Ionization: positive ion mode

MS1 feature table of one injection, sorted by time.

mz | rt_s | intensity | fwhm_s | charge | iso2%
403.754 | 637 | 1.3e4 | 2 | - | -
476.307 | 637 | 1.1e4 | 3 | 1 | -
242.913 | 637 | 1.0e4 | 5 | - | -
379.754 | 637 | 8.2e3 | 2 | - | -
420.763 | 637 | 8.2e3 | 2 | - | -
299.890 | 637 | 8.1e3 | 3 | - | -
337.179 | 637 | 6.9e3 | 2 | - | -
370.247 | 637 | 5.7e3 | 3 | - | -
306.892 | 637 | 4.8e3 | 5 | - | -
471.723 | 637 | 4.6e3 | 2 | - | -
435.309 | 637 | 4.2e3 | 3 | - | -
359.167 | 637 | 3.8e3 | 2 | - | -
484.729 | 637 | 3.7e3 | 2 | - | -
433.301 | 637 | 3.4e3 | 2 | - | -
248.900 | 637 | 1.4e4 | 16 | - | -
406.750 | 637 | 9.3e3 | 2 | 2 | -
421.228 | 637 | 8.5e3 | 2 | 2 | -
303.882 | 637 | 8.2e3 | 6 | - | -
434.303 | 637 | 7.9e3 | 3 | 2 | -
335.164 | 637 | 7.4e3 | 3 | - | -
231.898 | 637 | 5.5e3 | 4 | - | -
265.900 | 637 | 4.5e3 | 9 | - | -
419.757 | 637 | 4.2e3 | 2 | - | -
173.929 | 637 | 3.7e3 | 2 | - | -
393.739 | 637 | 3.6e3 | 2 | - | -
497.736 | 637 | 3.4e3 | 2 | - | -
389.720 | 637 | 3.1e3 | 2 | - | -
466.214 | 637 | 3.1e3 | 2 | 2 | -
200.972 | 637 | 3.0e3 | 3 | - | -
369.350 | 638 | 1.6e4 | 4 | - | -
124.956 | 638 | 1.4e4 | 5 | - | -
140.992 | 638 | 1.0e4 | 4 | - | -
167.984 | 638 | 7.0e3 | 4 | - | -
135.991 | 638 | 5.0e3 | 4 | - | -
953.424 | 638 | 4.9e3 | 2 | - | -
408.789 | 638 | 4.2e3 | 3 | - | -
285.895 | 638 | 3.7e3 | 4 | - | -
327.200 | 638 | 3.4e3 | 3 | - | -
376.821 | 638 | 3.3e3 | 3 | - | -
133.926 | 638 | 1.1e4 | 3 | - | -
254.915 | 638 | 7.2e3 | 3 | - | -
943.394 | 638 | 5.1e3 | 1 | - | -
231.141 | 638 | 4.7e3 | 3 | - | -
213.887 | 638 | 3.8e3 | 3 | - | -
197.915 | 638 | 3.6e3 | 3 | - | -
296.864 | 638 | 3.5e3 | 4 | - | -
523.856 | 638 | 3.3e3 | 6 | - | -
238.943 | 638 | 3.2e3 | 5 | - | -
945.399 | 638 | 3.0e3 | 1 | - | -
941.401 | 638 | 2.9e3 | 2 | - | -
202.897 | 638 | 2.9e3 | 2 | - | -
359.817 | 638 | 2.9e3 | 2 | - | -
174.952 | 638 | 2.3e4 | 3 | - | -
126.969 | 638 | 1.2e4 | 5 | - | -
261.888 | 638 | 1.1e4 | 5 | - | -
279.859 | 638 | 6.4e3 | 3 | - | -
155.974 | 638 | 6.3e3 | 8 | - | -
108.960 | 638 | 5.7e3 | 5 | - | -
148.087 | 638 | 4.7e3 | 5 | - | -
149.081 | 638 | 4.3e3 | 6 | - | -
117.957 | 638 | 3.4e3 | 7 | - | -
201.975 | 638 | 2.9e3 | 4 | - | -
150.994 | 638 | 2.9e3 | 2 | - | -
142.976 | 639 | 1.9e4 | 12 | - | -
90.506 | 639 | 1.8e4 | 6 | - | -
277.856 | 639 | 1.1e4 | 3 | - | -
91.504 | 639 | 7.3e3 | 6 | - | -
99.511 | 639 | 6.2e3 | 6 | - | -
90.008 | 639 | 5.4e3 | 9 | - | -
156.987 | 639 | 4.6e3 | 7 | - | -
294.862 | 639 | 4.4e3 | 4 | - | -
304.894 | 639 | 3.1e3 | 26 | - | -
252.971 | 639 | 3.1e3 | 8 | - | -
100.509 | 639 | 3.0e3 | 6 | - | -
199.975 | 639 | 3.0e3 | 3 | - | -
111.983 | 639 | 2.1e4 | 9 | - | -
276.895 | 639 | 1.9e4 | 20 | - | -
68.993 | 639 | 1.3e4 | 6 | - | -
98.512 | 639 | 1.2e4 | 11 | - | -
259.892 | 639 | 1.2e4 | 26 | - | -
278.894 | 639 | 8.9e3 | 8 | - | -
127.966 | 639 | 7.5e3 | 4 | - | -
165.112 | 639 | 6.2e3 | 5 | - | -
136.461 | 639 | 6.0e3 | 7 | - | -
363.787 | 639 | 4.7e3 | 7 | - | -
245.914 | 639 | 3.8e3 | 6 | - | -
72.937 | 639 | 3.4e3 | 5 | - | -
127.457 | 639 | 3.2e3 | 5 | - | -
348.823 | 639 | 2.9e3 | 19 | - | -
125.082 | 639 | 7.7e3 | 7 | - | -
163.096 | 639 | 6.6e3 | 8 | - | -
195.991 | 639 | 4.1e3 | 7 | - | -
215.924 | 639 | 4.0e3 | 2 | - | -
280.887 | 639 | 3.6e3 | 7 | - | -
263.885 | 639 | 3.5e3 | 4 | - | -
189.113 | 639 | 3.0e3 | 4 | - | -
115.978 | 640 | 1.1e4 | 8 | - | -
186.956 | 640 | 6.0e3 | 7 | - | -
149.955 | 640 | 5.5e3 | 7 | - | -
61.008 | 640 | 5.7e3 | 9 | - | -
223.987 | 640 | 4.2e3 | 9 | - | -
81.520 | 640 | 1.9e4 | 8 | - | -
247.894 | 640 | 1.6e4 | 4 | - | -
275.888 | 640 | 1.4e4 | 9 | - | -
118.064 | 640 | 9.1e3 | 5 | - | -
112.956 | 641 | 1.5e4 | 12 | - | -
184.985 | 641 | 3.5e3 | 4 | - | -
408.782 | 641 | 2.9e3 | 5 | - | -
392.814 | 641 | 1.1e4 | 8 | 1 | -
388.842 | 641 | 3.0e3 | 13 | - | -
347.817 | 641 | 1.7e4 | 14 | - | -
154.003 | 641 | 3.4e3 | 17 | - | -
360.844 | 642 | 3.3e3 | 9 | - | -
82.013 | 642 | 4.1e3 | 14 | - | -
372.867 | 642 | 3.8e3 | 12 | - | -
260.925 | 642 | 2.2e4 | 5 | - | -
237.907 | 642 | 5.1e3 | 9 | - | -
226.955 | 642 | 3.4e3 | 13 | - | -
176.971 | 643 | 1.3e4 | 15 | - | -
126.955 | 643 | 6.7e3 | 26 | - | -
244.946 | 643 | 4.9e3 | 10 | - | -
243.922 | 643 | 3.1e3 | 19 | - | -
169.045 | 643 | 3.7e3 | 68 | - | -
325.870 | 643 | 2.9e3 | 12 | - | -
171.992 | 643 | 2.0e4 | 21 | - | -
208.942 | 643 | 1.6e4 | 14 | - | -
184.002 | 643 | 8.4e3 | 13 | - | -
297.875 | 643 | 6.1e3 | 12 | - | -
272.933 | 643 | 6.0e3 | 5 | - | -
148.976 | 643 | 5.3e3 | 17 | - | -
282.907 | 643 | 2.9e3 | 11 | - | -
167.011 | 644 | 1.7e4 | 18 | - | -
236.939 | 644 | 5.9e3 | 30 | - | -
194.152 | 645 | 5.1e3 | 57 | - | -
114.965 | 647 | 8.3e3 | 25 | - | -
177.951 | 648 | 4.6e3 | 5 | - | -
302.925 | 648 | 3.7e3 | 27 | - | -
261.891 | 648 | 3.6e3 | 2 | - | -
165.982 | 650 | 3.8e3 | 23 | - | -
261.895 | 650 | 4.1e3 | 8 | - | -
199.976 | 651 | 3.2e3 | 20 | - | -
334.870 | 652 | 4.9e3 | 19 | - | -
307.907 | 652 | 2.8e3 | 7 | - | -
234.946 | 652 | 3.6e3 | 6 | - | -
275.888 | 653 | 3.3e3 | 7 | - | -
318.898 | 653 | 5.2e3 | 23 | - | -
247.891 | 653 | 3.9e3 | 11 | - | -
218.974 | 655 | 5.3e3 | 22 | - | -
155.990 | 655 | 5.2e3 | 12 | - | -
246.861 | 656 | 3.6e3 | 3 | - | -
152.994 | 656 | 4.3e3 | 35 | - | -
258.883 | 657 | 7.0e3 | 2 | - | -
336.909 | 658 | 4.9e3 | 33 | - | -
234.946 | 658 | 3.9e3 | 18 | - | -
246.864 | 658 | 3.0e3 | 7 | - | -
261.898 | 658 | 3.2e3 | 2 | - | -
112.955 | 659 | 4.2e3 | 27 | - | -
261.895 | 659 | 3.0e3 | 41 | - | -
316.056 | 660 | 2.2e4 | 2 | - | -
88.953 | 660 | 1.5e4 | 1 | - | -
77.040 | 660 | 7.1e3 | 1 | - | -
100.113 | 660 | 7.0e3 | 1 | - | -
280.098 | 660 | 6.0e3 | 2 | - | -
368.846 | 660 | 4.9e3 | 3 | - | -
200.995 | 660 | 2.2e4 | 27 | - | -
183.997 | 660 | 2.8e3 | 3 | - | -
258.887 | 661 | 5.6e3 | 5 | - | -
307.904 | 661 | 3.5e3 | 50 | - | -
254.993 | 661 | 2.9e3 | 3 | - | -
146.976 | 661 | 3.3e3 | 28 | - | -
254.997 | 663 | 3.4e3 | 3 | - | -
202.012 | 663 | 2.9e3 | 38 | - | -
305.900 | 664 | 6.3e3 | 24 | - | -
177.952 | 664 | 5.3e3 | 6 | - | -
177.948 | 665 | 5.1e3 | 31 | - | -
247.888 | 665 | 2.7e3 | 4 | - | -
217.994 | 666 | 2.9e3 | 8 | - | -
155.975 | 667 | 3.9e3 | 23 | - | -
142.962 | 668 | 5.8e3 | 2 | - | -
354.919 | 668 | 3.4e3 | 52 | - | -
258.887 | 669 | 3.0e3 | 7 | - | -
254.997 | 669 | 3.8e3 | 6 | - | -
259.892 | 670 | 4.0e3 | 4 | - | -
274.958 | 673 | 2.8e3 | 6 | - | -
177.952 | 674 | 5.0e3 | 3 | - | -
259.892 | 676 | 3.1e3 | 6 | - | -
260.922 | 677 | 3.6e3 | 4 | - | -
195.957 | 677 | 5.2e3 | 62 | - | -
254.997 | 677 | 4.4e3 | 5 | - | -
306.927 | 679 | 3.4e3 | 50 | - | -
260.925 | 680 | 3.5e3 | 5 | - | -
274.958 | 681 | 2.9e3 | 10 | - | -
177.952 | 682 | 4.7e3 | 3 | - | -
278.935 | 682 | 3.6e3 | 50 | - | -
260.922 | 682 | 3.2e3 | 3 | - | -
177.947 | 683 | 4.5e3 | 9 | - | -
260.925 | 685 | 3.2e3 | 3 | - | -
298.044 | 686 | 3.5e3 | 3 | - | -
195.962 | 688 | 4.6e3 | 3 | - | -
254.993 | 689 | 3.9e3 | 5 | - | -
88.953 | 690 | 1.6e4 | 1 | - | -
77.040 | 690 | 1.1e4 | 1 | - | -
198.942 | 690 | 1.1e4 | 1 | - | -
194.156 | 690 | 9.0e3 | 3 | - | -
350.836 | 690 | 7.2e3 | 2 | - | -
231.909 | 690 | 6.7e3 | 2 | - | -
280.098 | 690 | 6.1e3 | 2 | - | -
368.848 | 690 | 5.5e3 | 2 | - | -
404.937 | 690 | 5.4e3 | 2 | - | -
100.111 | 690 | 5.3e3 | 2 | - | -
297.924 | 690 | 5.2e3 | 2 | - | -
495.805 | 690 | 3.6e3 | 3 | - | -
273.951 | 690 | 2.2e4 | 50 | - | -
158.025 | 690 | 2.1e4 | 71 | - | -
298.040 | 690 | 4.4e3 | 23 | - | -
260.922 | 694 | 2.9e3 | 7 | - | -
273.955 | 695 | 2.1e4 | 3 | - | -
260.925 | 696 | 3.1e3 | 22 | - | -
177.951 | 697 | 4.2e3 | 12 | - | -
236.939 | 697 | 3.3e3 | 20 | - | -
177.947 | 702 | 3.7e3 | 4 | - | -
194.154 | 703 | 3.7e3 | 19 | - | -
220.169 | 704 | 2.8e3 | 7 | - | -
271.916 | 705 | 6.4e3 | 10 | - | -
219.008 | 705 | 3.8e3 | 2 | - | -
273.951 | 706 | 2.2e4 | 9 | - | -
177.951 | 708 | 3.7e3 | 4 | - | -
220.169 | 712 | 3.0e3 | 6 | - | -
177.947 | 715 | 3.4e3 | 5 | - | -
195.956 | 717 | 3.8e3 | 4 | - | -
